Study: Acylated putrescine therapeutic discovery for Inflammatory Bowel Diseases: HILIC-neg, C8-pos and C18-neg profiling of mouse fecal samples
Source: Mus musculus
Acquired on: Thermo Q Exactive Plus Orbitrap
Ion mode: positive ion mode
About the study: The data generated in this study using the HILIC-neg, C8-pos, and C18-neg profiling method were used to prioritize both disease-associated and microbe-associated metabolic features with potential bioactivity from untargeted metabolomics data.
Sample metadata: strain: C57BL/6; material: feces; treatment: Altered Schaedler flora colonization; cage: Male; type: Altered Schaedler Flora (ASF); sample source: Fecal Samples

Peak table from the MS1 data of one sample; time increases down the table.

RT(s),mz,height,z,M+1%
340,804.567,2.5e5,-,-
341,424.282,1.4e6,1,28
341,669.614,6.7e5,1,40
341,542.724,3.5e5,3,73
341,220.167,3.1e5,-,-
341,557.065,3.0e5,-,-
341,691.596,3.5e5,1,48
341,552.370,3.0e5,1,36
341,592.074,2.9e5,1,23
341,327.309,2.8e5,-,-
341,622.575,4.0e5,-,-
341,606.749,3.2e5,-,-
341,557.400,3.1e5,3,74
341,513.374,2.9e5,3,48
342,527.715,4.3e5,3,80
342,542.390,3.8e5,1,34
342,384.347,1.4e6,1,25
342,322.251,4.7e5,1,26
342,761.043,3.4e5,-,-
342,456.441,3.8e5,1,42
342,782.554,3.6e5,2,88
342,513.039,2.9e5,-,-
343,406.329,1.2e6,1,29
343,589.564,1.1e6,1,41
343,334.310,7.6e5,1,29
343,483.381,7.1e5,1,35
343,715.500,5.9e5,-,-
343,636.554,5.1e5,-,-
343,738.528,4.3e5,-,-
343,356.292,3.3e5,-,-
343,760.541,3.3e5,-,-
343,636.479,2.8e5,2,79
343,296.219,6.3e5,1,20
343,566.349,4.5e5,1,37
343,717.017,3.2e5,2,45
344,607.083,2.9e5,3,62
344,449.154,3.7e5,-,-
344,435.347,3.7e5,1,33
344,664.585,8.5e5,1,46
344,455.334,2.6e5,-,-
